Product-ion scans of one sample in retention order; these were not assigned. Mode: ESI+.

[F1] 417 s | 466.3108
111.1129 (3), 123.1005 (5), 124.0119 (3), 155.0082 (8), 241.1103 (4), 294.3151 (100), 295.3174 (18), 296.3210 (6), 312.3241 (22), 313.3218 (8), 392.2904 (6), 393.2874 (4), 407.2732 (3), 464.2988 (7)

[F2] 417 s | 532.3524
104.1070 (29), 106.1100 (4), 146.9824 (6), 164.9948 (3), 206.0068 (4), 271.1254 (3), 429.2832 (5), 453.2440 (3), 473.3007 (100), 474.3033 (28), 475.3099 (7)

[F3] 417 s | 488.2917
113.9673 (22), 120.9702 (16), 123.9366 (17), 125.0335 (18), 126.1240 (18), 146.0031 (15), 164.0113 (18), 176.9908 (100), 195.0017 (35), 220.0286 (17), 226.9427 (15), 255.1852 (14), 276.0367 (17), 289.1605 (16), 298.8928 (13), 309.8853 (16), 320.1355 (14), 346.8649 (13), 359.7968 (13), 425.1984 (18), 427.2652 (13), 431.2729 (13), 432.1827 (21), 445.2656 (98), 446.2709 (23), 447.2854 (13), 451.1788 (14), 486.3415 (16)

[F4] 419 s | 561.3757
158.9613 (55), 288.9208 (89), 290.1670 (53), 295.9040 (79), 297.2304 (89), 323.8859 (86), 347.2289 (92), 350.8876 (55), 365.2577 (79), 368.8342 (61), 371.3266 (76), 381.8505 (76), 382.3251 (50), 394.8552 (27), 421.2074 (67), 425.2771 (53), 433.8027 (45), 435.3045 (59), 440.1261 (65), 447.8251 (64), 479.3455 (100), 495.3193 (76), 502.3512 (39), 513.5194 (82), 521.3193 (97), 543.4283 (79), 559.3637 (35), 559.4249 (65)

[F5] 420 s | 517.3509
121.0664 (75), 128.9539 (72), 139.1105 (77), 147.0416 (86), 158.9638 (91), 193.0411 (82), 194.1154 (79), 195.0065 (49), 217.9380 (82), 227.0571 (68), 242.9033 (68), 243.9435 (70), 244.9766 (72), 246.0899 (75), 251.1735 (79), 253.1424 (65), 272.9247 (100), 273.9086 (63), 285.1344 (67), 313.9102 (72), 340.8650 (65), 345.2773 (75), 350.8616 (44), 372.1401 (86), 380.1723 (96), 449.3004 (79), 468.7986 (65), 515.3476 (53)

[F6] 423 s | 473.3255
159.1216 (93), 182.0206 (51), 200.0632 (62), 200.9509 (46), 235.2074 (72), 236.9197 (59), 239.0627 (56), 243.9431 (23), 264.1613 (68), 285.1306 (64), 289.1538 (29), 291.9117 (90), 298.8653 (48), 341.1804 (81), 361.2478 (35), 372.2469 (68), 398.9780 (77), 415.9663 (71), 425.2189 (100), 470.4064 (54)

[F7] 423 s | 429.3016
132.9618 (19), 138.0981 (43), 159.9663 (31), 165.0989 (42), 197.0821 (35), 219.0938 (22), 226.9517 (39), 230.9114 (34), 233.0210 (30), 303.2369 (16), 309.2655 (32), 311.2850 (100), 311.7027 (11), 312.0471 (16), 312.2935 (33), 313.3105 (33), 317.1797 (31), 318.8727 (33), 337.1743 (39), 339.2202 (32), 346.1204 (27), 350.8497 (35), 371.2952 (23), 405.1033 (22), 406.1695 (27), 425.0589 (21), 426.6812 (22), 427.3515 (26)

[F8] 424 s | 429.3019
95.0883 (57), 109.0998 (49), 133.0650 (23), 140.0813 (70), 158.9658 (100), 184.0668 (71), 189.0903 (40), 198.0891 (45), 198.9303 (48), 229.1033 (70), 260.8914 (98), 292.1529 (66), 297.2811 (58), 311.2948 (82), 312.1454 (23), 312.2935 (89), 328.1360 (34), 336.3633 (33), 357.1815 (49), 365.1732 (60), 389.3803 (40), 397.0204 (22), 409.0059 (55)

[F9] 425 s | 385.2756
129.0485 (83), 139.1102 (62), 147.0872 (89), 158.0940 (100), 165.0503 (70), 204.9598 (63), 214.9249 (92), 225.0757 (70), 244.9138 (54), 248.1260 (87), 255.0866 (65), 259.2098 (71), 263.2531 (63), 310.1971 (70), 324.3280 (76), 327.0808 (81), 349.2337 (79), 357.2644 (70), 363.0543 (81), 369.2158 (52), 370.3447 (32)

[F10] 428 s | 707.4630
158.9687 (90), 163.1054 (60), 216.9284 (56), 227.0389 (60), 241.1260 (63), 262.9242 (53), 287.1609 (57), 294.9337 (100), 319.2143 (75), 323.6566 (60), 399.2290 (60), 406.2181 (50), 415.1879 (60), 423.3174 (65), 429.2013 (61), 443.8916 (81), 458.9485 (65), 515.2930 (79), 525.1613 (92), 530.8776 (61), 548.4641 (54), 559.3775 (58), 562.4082 (78), 582.8187 (71), 590.4007 (64), 596.8109 (65), 619.2811 (60), 631.7994 (51)

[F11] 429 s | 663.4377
105.1148 (63), 106.9509 (63), 149.0538 (85), 166.0902 (68), 184.0742 (87), 200.9625 (68), 209.1210 (54), 233.1004 (63), 264.9547 (86), 275.9313 (68), 288.9317 (82), 320.9626 (56), 321.2372 (65), 326.1282 (54), 379.1678 (77), 403.2954 (69), 411.2113 (61), 431.8773 (59), 436.3098 (90), 439.8797 (54), 440.2012 (61), 445.9024 (49), 474.2739 (65), 489.2873 (75), 541.4583 (61), 548.3151 (66), 647.6503 (100), 661.4331 (48)

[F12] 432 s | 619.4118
118.9300 (39), 157.0822 (39), 173.1395 (39), 181.0097 (43), 184.0741 (47), 220.1319 (40), 226.9507 (100), 262.9267 (39), 302.9284 (54), 334.8759 (51), 352.1182 (45), 366.8715 (55), 387.2862 (60), 388.8780 (44), 392.8401 (44), 398.9063 (58), 414.8953 (50), 433.3253 (58), 436.9287 (42), 461.0863 (41), 486.3019 (59), 518.8402 (40), 525.2471 (48), 532.2763 (42), 536.2830 (51), 617.3550 (46), 617.4243 (47), 617.8645 (45)

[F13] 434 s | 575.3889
129.0528 (90), 147.1593 (100), 168.9410 (73), 184.0746 (77), 203.1712 (59), 220.9383 (82), 226.9572 (45), 235.1275 (51), 248.9632 (59), 249.1515 (54), 277.0984 (79), 288.9332 (55), 293.2011 (50), 301.1259 (62), 302.1663 (60), 305.2183 (64), 305.9245 (86), 309.2263 (71), 313.9195 (65), 354.2943 (56), 417.3303 (60), 420.3035 (50), 442.8340 (56), 471.4504 (56), 505.3421 (85), 515.3815 (65), 520.3180 (56), 573.3376 (72)

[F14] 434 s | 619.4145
167.8331 (56), 195.7818 (100), 226.9471 (82), 236.9192 (65), 247.1296 (67), 262.9200 (78), 266.9107 (71), 277.1117 (65), 277.1912 (60), 288.9399 (69), 289.1463 (61), 350.1671 (54), 350.8862 (71), 375.1815 (88), 399.8998 (58), 404.8821 (58), 409.8549 (82), 421.7940 (68), 427.2764 (81), 445.2664 (76), 461.8719 (69), 496.3542 (54), 500.4908 (61), 551.3229 (65), 558.2935 (53), 581.7648 (63), 584.8121 (71), 597.7961 (60)

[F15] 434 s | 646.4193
158.9632 (10), 175.1482 (9), 184.0728 (100), 185.0741 (10), 226.9482 (12), 243.9425 (16), 256.9074 (13), 271.0887 (9), 288.9194 (11), 294.3096 (9), 301.1396 (13), 304.9126 (10), 317.2073 (12), 319.2167 (10), 330.1864 (10), 359.2563 (9), 373.9220 (9), 395.2214 (9), 396.8571 (11), 461.2734 (9), 461.3717 (10), 463.3230 (11), 466.3738 (10), 467.2424 (11), 548.3922 (10), 583.1433 (11), 588.3420 (9), 622.4525 (11)

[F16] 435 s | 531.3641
90.9767 (71), 158.9581 (72), 168.9642 (42), 194.9334 (55), 200.9532 (100), 203.1711 (88), 215.0702 (78), 264.8597 (65), 269.1359 (90), 281.9161 (68), 289.1530 (52), 292.6832 (78), 311.2558 (52), 312.9011 (58), 324.8952 (70), 327.9515 (81), 363.2126 (59), 372.0807 (46), 383.2189 (51), 436.8527 (58), 444.1959 (36), 463.3828 (35), 473.3076 (58), 479.3346 (65), 502.4872 (42), 502.8084 (55), 529.3405 (81), 529.4412 (51)

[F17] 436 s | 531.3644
117.0557 (100), 175.9580 (62), 176.9706 (58), 184.0695 (90), 200.9507 (73), 228.9617 (70), 253.1069 (52), 260.8463 (79), 261.9081 (75), 263.2045 (84), 279.1567 (80), 296.8832 (68), 301.1332 (53), 309.9166 (70), 310.8948 (87), 342.8879 (84), 349.2632 (83), 388.2187 (87), 431.3051 (77), 446.3638 (56), 461.1630 (63), 473.2982 (58), 474.2988 (66), 487.3292 (59), 513.2881 (65), 515.3733 (77), 522.5411 (53), 529.3278 (75)

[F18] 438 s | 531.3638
107.9638 (53), 124.9980 (64), 132.9803 (100), 135.0006 (73), 144.0738 (80), 158.9812 (67), 194.9285 (88), 226.9489 (64), 256.9056 (62), 259.9481 (89), 262.9253 (86), 299.9778 (72), 306.1273 (56), 324.8892 (100), 339.2974 (66), 358.8539 (88), 384.1285 (98), 388.2232 (52), 429.2876 (48), 459.2595 (50), 465.2112 (41), 473.3638 (84), 474.3013 (92), 476.4474 (78), 524.0305 (42), 527.6633 (48), 528.0199 (88), 529.3835 (80)

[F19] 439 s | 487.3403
155.0017 (87), 173.0849 (71), 200.9513 (65), 216.9227 (68), 243.9528 (87), 263.2116 (55), 282.9107 (76), 289.1848 (56), 289.2491 (94), 300.9234 (55), 307.6826 (84), 308.1995 (60), 314.7924 (68), 328.1765 (69), 331.2989 (63), 334.8766 (89), 337.6758 (100), 344.3128 (44), 349.2418 (60), 350.1015 (40), 373.0736 (50), 384.1913 (68), 408.7936 (63), 416.0320 (94), 437.1667 (71), 440.8320 (55), 465.1731 (60), 485.2721 (60)

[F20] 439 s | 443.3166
172.1096 (59), 184.0727 (43), 188.9759 (79), 189.1784 (27), 254.1566 (100), 261.1317 (59), 262.1375 (71), 264.2685 (57), 277.0598 (86), 280.9692 (57), 283.0513 (59), 291.1612 (63), 291.1985 (51), 292.0516 (61), 308.9162 (59), 311.2922 (84), 317.1378 (54), 329.0929 (61), 337.1969 (46), 350.0345 (99), 352.2198 (63), 358.1835 (83), 397.1840 (50), 397.6601 (51), 422.0697 (37), 438.0994 (26), 441.3671 (69)

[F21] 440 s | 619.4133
185.0595 (100), 191.0773 (81), 194.1626 (76), 226.9431 (66), 262.9243 (70), 264.9224 (73), 271.9031 (58), 279.1574 (97), 282.9074 (58), 291.0831 (61), 306.2426 (73), 337.0909 (73), 340.2553 (69), 350.8951 (67), 365.2882 (67), 408.2505 (60), 414.2722 (78), 463.3507 (67), 483.3450 (57), 487.3304 (76), 533.3570 (69), 547.3091 (60), 556.8859 (64), 558.3475 (90), 559.3684 (60), 602.3813 (72), 617.3613 (63), 617.4480 (64)

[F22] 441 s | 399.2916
107.0909 (100), 107.9679 (58), 119.0865 (95), 120.9856 (86), 128.9515 (77), 137.0198 (30), 137.1317 (68), 160.0872 (74), 163.9758 (64), 190.9534 (79), 210.0860 (56), 217.1042 (55), 226.9519 (80), 244.0676 (82), 245.9429 (86), 270.1925 (48)

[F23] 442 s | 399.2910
134.9979 (75), 161.0931 (66), 189.0901 (88), 194.9418 (57), 201.9504 (99), 217.0931 (85), 234.2617 (69), 242.9148 (76), 248.9067 (38), 275.0616 (76), 276.0593 (100), 287.0993 (49), 296.3310 (38), 313.1338 (49), 373.2105 (75), 373.2374 (79), 376.4432 (35), 397.3649 (46)

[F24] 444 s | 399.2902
107.9636 (55), 113.9842 (49), 114.1010 (59), 129.9884 (100), 135.0050 (59), 141.0227 (62), 143.0839 (64), 149.1312 (71), 162.9221 (40), 198.9134 (73), 217.0980 (86), 222.8745 (59), 327.1777 (60), 355.1269 (55), 391.6613 (70)

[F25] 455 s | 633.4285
107.9659 (43), 200.9456 (49), 207.0597 (40), 222.1507 (68), 226.9534 (100), 227.9515 (58), 267.1622 (58), 288.9275 (47), 294.8812 (36), 327.1785 (54), 343.1725 (49), 362.9260 (52), 363.2597 (42), 375.2639 (44), 375.2947 (33), 378.3390 (57), 379.3384 (56), 387.2478 (44), 395.3060 (49), 417.3116 (53), 435.3293 (45), 447.2272 (39), 467.9672 (39), 509.2977 (43), 521.3874 (35), 616.3429 (45), 625.5621 (39), 631.4137 (47)

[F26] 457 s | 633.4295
158.9616 (73), 167.0718 (90), 183.1212 (60), 184.0701 (84), 186.9164 (82), 226.9468 (79), 241.9309 (66), 248.0675 (66), 277.1830 (63), 280.2630 (84), 294.9366 (95), 313.2660 (76), 319.1938 (53), 339.1446 (81), 361.2757 (56), 374.8987 (71), 419.3478 (66), 427.2380 (84), 427.8882 (61), 462.8334 (74), 499.1635 (98), 504.3347 (71), 538.4351 (100), 559.4873 (65), 573.4127 (55), 577.8294 (65), 596.2097 (60), 631.4510 (66)

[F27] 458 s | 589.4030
158.9639 (77), 159.9616 (59), 226.9432 (84), 235.1255 (79), 236.1489 (56), 249.9072 (69), 261.1140 (69), 276.1629 (90), 277.1427 (67), 283.1586 (70), 304.9137 (53), 315.1774 (73), 322.1191 (64), 333.2834 (62), 363.1537 (66), 383.8833 (82), 385.1477 (63), 397.0690 (58), 415.2612 (69), 422.8674 (71), 433.2973 (59), 490.3579 (64), 505.2773 (66), 512.1765 (60), 543.2939 (85), 587.2091 (55), 587.2622 (53), 587.3297 (100)

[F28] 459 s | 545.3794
172.0913 (79), 200.9484 (84), 220.9687 (90), 227.1260 (71), 236.9324 (92), 249.1463 (66), 265.2821 (55), 290.1365 (58), 293.1682 (74), 300.9026 (74), 342.8998 (79), 349.1823 (66), 360.8741 (66), 370.7247 (27), 378.3328 (81), 399.2053 (84), 435.2256 (77), 435.2546 (50), 448.9039 (81), 487.3831 (50), 503.0338 (100), 513.3615 (63), 529.3657 (42), 537.0771 (32), 543.2891 (27)

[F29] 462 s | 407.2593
87.0048 (50), 105.0393 (43), 127.1095 (35), 149.0222 (45), 150.0224 (41), 184.9105 (36), 185.1325 (37), 222.1803 (38), 222.9403 (45), 227.1379 (39), 251.0440 (38), 269.1892 (43), 276.1858 (47), 281.1656 (95), 295.1520 (100), 295.7909 (25), 296.1469 (29), 297.0106 (53), 305.2541 (36), 309.1678 (64), 314.8663 (37), 317.0206 (31), 325.3630 (47), 349.1449 (31), 391.2605 (32), 405.2199 (34), 405.2736 (49), 405.3441 (49)

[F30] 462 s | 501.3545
137.0525 (59), 158.9611 (95), 209.1295 (45), 217.0603 (100), 226.9549 (53), 264.2618 (45), 277.2485 (68), 304.9134 (45), 339.1253 (36), 349.9746 (36), 354.8727 (50), 358.2322 (22), 375.1943 (45), 418.2144 (41), 427.7758 (83), 441.3793 (51), 443.2544 (42), 445.3239 (79), 448.2377 (76), 454.8645 (42), 457.2444 (37), 495.7531 (43), 497.9934 (43), 499.1933 (34), 499.2955 (54)

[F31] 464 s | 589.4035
134.1023 (60), 184.0748 (50), 257.9423 (40), 270.0448 (100), 309.1987 (60), 315.1906 (65), 320.8834 (35), 335.2909 (61), 362.2733 (86), 367.8859 (60), 395.9186 (52), 401.2347 (65), 407.3531 (66), 419.3009 (51), 428.4049 (66), 428.8664 (52), 439.9495 (42), 473.2114 (39), 474.3637 (38), 483.1468 (38), 492.3415 (44), 506.2693 (49), 508.3537 (49), 519.2025 (70), 546.2000 (44), 551.1320 (33), 587.3809 (55), 587.4677 (51)

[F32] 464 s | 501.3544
102.9568 (86), 115.9666 (51), 141.0888 (56), 158.9643 (70), 171.0039 (31), 178.1028 (27), 216.9836 (49), 220.9356 (38), 226.9454 (47), 235.1095 (49), 262.9203 (59), 278.9172 (57), 285.0865 (36), 299.1928 (100), 299.2573 (76), 309.1252 (33), 316.9172 (45), 318.7408 (54), 325.2331 (35), 397.1630 (34), 421.1817 (26), 431.2519 (34), 453.2478 (37), 466.2498 (32), 485.1436 (38), 497.3175 (29), 499.2945 (36), 499.3834 (63)

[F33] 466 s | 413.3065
107.0885 (55), 131.0842 (66), 140.9611 (59), 145.9571 (63), 151.1110 (59), 171.1235 (86), 174.0885 (99), 179.1347 (84), 184.0693 (59), 215.1784 (47), 217.1007 (66), 227.1042 (100), 252.9261 (54), 257.2234 (46), 260.1073 (69), 287.1297 (77), 291.2144 (53), 291.2688 (61), 311.1332 (49), 313.2079 (70), 329.1567 (65), 345.1466 (51), 354.3994 (62), 363.1750 (50), 367.1949 (57), 371.1603 (68), 406.2730 (66), 411.3633 (65)

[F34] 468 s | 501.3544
121.0161 (33), 140.0649 (33), 158.9634 (100), 159.9763 (18), 209.1091 (38), 220.9358 (22), 226.9516 (22), 256.2608 (37), 264.2712 (43), 276.2814 (25), 279.8922 (30), 300.9228 (18), 311.1829 (26), 339.8912 (21), 388.2778 (17), 388.8898 (31), 389.2234 (23), 410.8152 (18), 413.2755 (35), 417.2580 (27), 433.3709 (34), 440.3633 (22), 446.2842 (32), 458.3127 (23), 471.3218 (28), 481.3247 (21), 499.2788 (33), 499.3705 (25)

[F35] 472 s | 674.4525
104.1051 (15), 120.9112 (16), 158.9687 (11), 163.0673 (15), 184.0732 (100), 185.0837 (14), 200.9521 (24), 213.1171 (15), 226.9484 (24), 244.9296 (12), 253.1041 (20), 264.9805 (10), 268.9378 (12), 289.1574 (11), 409.2841 (12), 410.2995 (11), 420.3375 (16), 426.1596 (14), 440.3429 (15), 459.4174 (12), 465.3530 (11), 469.3327 (11), 500.3010 (11), 502.5024 (12), 530.4603 (11), 615.3696 (13), 615.4141 (14), 672.9372 (12)

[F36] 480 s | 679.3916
181.1165 (50), 184.0638 (30), 200.9522 (100), 227.9597 (61), 229.0397 (39), 268.9402 (41), 271.1216 (36), 272.9499 (33), 297.1915 (41), 310.9260 (33), 336.9142 (46), 348.1962 (41), 348.6940 (33), 369.9037 (33), 389.8866 (33), 413.2545 (33), 447.9161 (41), 451.7022 (28), 521.3719 (46), 528.8464 (33), 537.2780 (35), 557.8516 (33), 580.8629 (33), 601.9247 (31), 606.4154 (46), 677.3905 (50), 677.4081 (76), 677.4710 (35)

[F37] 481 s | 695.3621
175.1380 (79), 200.9564 (43), 226.9568 (44), 227.9540 (39), 235.1279 (41), 261.2194 (49), 266.1541 (72), 285.0060 (42), 289.9359 (66), 293.1061 (40), 294.1122 (46), 301.1367 (55), 336.9261 (53), 339.2273 (49), 374.8853 (56), 395.2656 (44), 401.3824 (57), 419.2399 (56), 424.1236 (41), 454.3672 (44), 463.9109 (71), 489.9424 (57), 559.4894 (48), 607.5194 (55), 691.5166 (100), 692.5714 (46), 693.4673 (44), 693.5146 (79)

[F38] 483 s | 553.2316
128.9536 (88), 158.9609 (58), 185.0401 (86), 194.9338 (66), 194.9561 (100), 200.9513 (83), 216.9192 (80), 262.2465 (70), 262.9172 (56), 269.1202 (80), 279.9254 (64), 290.2104 (75), 321.1474 (100), 336.1772 (75), 408.8973 (66), 411.3316 (64), 419.1870 (61), 420.1982 (72), 421.1942 (97), 424.2958 (67), 437.2407 (62), 461.3213 (78), 509.3416 (69), 510.2628 (100), 525.5253 (84), 534.3720 (55), 535.4307 (56), 551.3193 (66)

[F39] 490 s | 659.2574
129.9933 (63), 158.9649 (47), 197.9749 (36), 226.9552 (40), 238.2301 (54), 242.9376 (40), 283.2692 (50), 304.9121 (57), 347.8859 (43), 404.3036 (47), 447.1939 (40), 459.2006 (35), 459.2475 (49), 498.4605 (47), 500.5733 (64), 501.3885 (41), 508.8357 (47), 517.4780 (36), 524.2684 (45), 528.8443 (50), 534.4816 (100), 535.4875 (40), 551.7883 (36), 560.3718 (35), 619.9803 (38), 648.1169 (56), 652.5323 (38), 657.3505 (58)

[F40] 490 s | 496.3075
104.1093 (45), 158.9625 (98), 179.1061 (49), 183.0401 (37), 226.9499 (100), 289.9367 (92), 290.1028 (57), 312.1217 (38), 339.0854 (53), 346.2582 (48), 358.1499 (45), 362.9112 (39), 369.2894 (28), 385.1674 (38), 387.2168 (42), 407.7041 (63), 410.0865 (52), 423.8012 (44), 428.2870 (46), 430.5015 (36), 435.3214 (63), 453.3214 (56), 454.3347 (56), 455.1878 (33), 459.4181 (38), 490.5344 (38)

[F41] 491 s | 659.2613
158.9639 (56), 180.9647 (59), 184.0755 (81), 220.9986 (44), 226.9553 (54), 236.9847 (55), 287.7012 (75), 319.1188 (41), 331.1615 (55), 337.1277 (42), 347.2589 (46), 353.1059 (40), 363.1084 (45), 435.9197 (65), 463.9724 (44), 472.3651 (40), 505.3760 (40), 505.8548 (42), 517.4691 (38), 534.4973 (100), 547.8125 (76), 563.3817 (38), 570.8699 (46), 581.2446 (46), 582.2671 (39), 620.2629 (42), 632.0405 (42), 657.2639 (43)

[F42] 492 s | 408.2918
65.0797 (17), 109.0501 (21), 122.0519 (18), 122.0805 (22), 123.0654 (15), 136.0703 (20), 137.0805 (15), 150.0898 (47), 164.1063 (19), 178.1165 (41), 179.1193 (16), 180.1248 (16), 184.0672 (18), 192.1376 (50), 193.0853 (16), 193.1461 (18), 203.1067 (18), 206.1497 (24), 207.1513 (14), 221.1728 (39), 239.1800 (20), 250.1767 (100), 251.1841 (27), 252.8732 (15), 266.1703 (17), 267.1746 (14), 328.0971 (16), 339.1548 (16)

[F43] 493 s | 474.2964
144.9855 (33), 149.0951 (28), 192.1351 (19), 200.9504 (100), 221.1699 (52), 226.9610 (22), 248.1484 (22), 250.1746 (61), 266.1028 (21), 273.1712 (20), 282.1346 (30), 304.2502 (24), 311.7278 (12), 320.8842 (24), 336.9300 (16), 357.1258 (21), 359.8049 (17), 363.2888 (23), 378.8850 (20), 391.3275 (29), 402.3767 (29), 434.3209 (24), 434.8934 (22), 455.3275 (21), 471.3709 (68), 472.2996 (17), 472.3685 (51), 472.7755 (32)

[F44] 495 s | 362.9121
137.0876 (22), 141.0538 (14), 158.9624 (100), 161.0104 (23), 177.0929 (28), 191.1187 (21), 226.9552 (24), 229.0738 (23), 236.9172 (16), 240.2340 (7), 246.0681 (21), 259.1303 (14), 287.0836 (22), 292.8924 (11), 293.2058 (25), 297.1241 (18), 297.1859 (15), 304.8373 (8), 308.1682 (19), 313.2161 (19), 318.3156 (16), 343.2907 (25), 345.2256 (21), 361.2281 (19), 361.3621 (19)

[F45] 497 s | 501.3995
123.0410 (23), 150.1296 (17), 151.1481 (21), 158.9628 (100), 226.9470 (25), 261.1747 (18), 269.1205 (11), 284.9392 (13), 295.1852 (6), 301.2133 (46), 313.1980 (14), 381.1970 (32), 441.3164 (14), 466.2936 (19), 483.3883 (20), 499.2998 (13), 499.3621 (9)

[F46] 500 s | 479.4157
163.9755 (35), 208.0254 (39), 213.0470 (48), 221.1694 (36), 236.8215 (28), 237.9468 (14), 301.2022 (39), 325.0429 (27), 353.2430 (25), 397.3577 (100), 397.4010 (24), 398.3646 (30), 399.3713 (33), 400.3582 (32), 409.2271 (36), 419.1705 (22), 419.2887 (32), 442.3154 (37), 476.2077 (13), 476.3268 (43), 477.2742 (33), 477.3506 (24), 477.3866 (26)

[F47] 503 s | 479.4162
104.1073 (59), 121.0099 (51), 127.1119 (77), 202.1211 (60), 250.0772 (41), 251.1295 (41), 293.1343 (28), 299.1999 (34), 322.8518 (65), 327.2220 (53), 349.3015 (64), 397.3564 (32), 398.3500 (100), 409.3010 (49), 419.2086 (36), 466.0065 (47), 476.3657 (45), 477.4218 (43)

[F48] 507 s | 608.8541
200.9498 (44), 202.9507 (13), 226.9490 (18), 232.1381 (16), 250.9022 (11), 270.9750 (22), 275.2672 (18), 294.9393 (17), 301.2133 (17), 302.9185 (18), 328.2196 (15), 333.9557 (12), 336.9264 (100), 359.2237 (14), 382.3055 (12), 389.3458 (22), 403.6671 (13), 404.9142 (41), 405.9455 (17), 407.1613 (13), 432.2619 (21), 439.9005 (15), 443.3844 (14), 446.8905 (18), 472.9095 (19), 475.1714 (18), 510.8843 (22), 606.4316 (12)

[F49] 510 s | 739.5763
184.0703 (6), 200.9668 (9), 225.9373 (7), 238.9836 (8), 246.0809 (7), 265.9637 (9), 269.2127 (7), 294.9365 (6), 333.2149 (6), 341.2698 (7), 342.8894 (6), 377.2527 (6), 378.1269 (7), 378.2817 (7), 378.3126 (6), 381.2953 (100), 382.3036 (11), 383.1628 (7), 383.2836 (6), 383.3182 (8), 398.8990 (14), 430.8654 (9), 564.3320 (6), 573.8605 (6), 624.8568 (6), 693.2449 (8), 737.3649 (6), 737.4460 (6)

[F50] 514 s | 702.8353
158.9669 (11), 184.0671 (17), 211.0853 (12), 221.1165 (8), 226.9489 (100), 227.9544 (15), 280.8889 (11), 294.9318 (16), 302.9773 (12), 304.9134 (10), 307.9442 (14), 335.2224 (13), 341.3241 (8), 359.1783 (11), 362.9200 (10), 378.9196 (10), 421.9017 (8), 430.8230 (10), 498.3798 (9), 499.8960 (10), 515.2884 (8), 557.3975 (13), 559.8858 (11), 573.4014 (12), 592.3412 (10), 670.4819 (10), 692.8502 (11), 699.5137 (8)

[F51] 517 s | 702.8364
103.0132 (20), 112.0144 (14), 158.9606 (32), 184.0730 (31), 188.0460 (15), 226.9493 (100), 260.1296 (14), 309.2052 (16), 331.1200 (13), 336.9177 (16), 349.2031 (16), 351.9568 (14), 362.9265 (23), 371.3096 (14), 376.1110 (16), 384.9663 (14), 385.2436 (14), 386.2404 (14), 393.3521 (17), 419.3492 (13), 523.4413 (13), 529.4413 (15), 583.3931 (20), 589.8763 (22), 605.4696 (13), 641.3373 (15), 699.4534 (13), 700.9859 (15)

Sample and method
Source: Acropora yongei
Acquired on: maXis
Extract: 70% methanol
Method: C18 UPLC, positive ESI, maXis Q-TOF
Material: coral tissue extract
Study: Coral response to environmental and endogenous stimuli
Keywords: coral, bleaching, growth, ontogeny
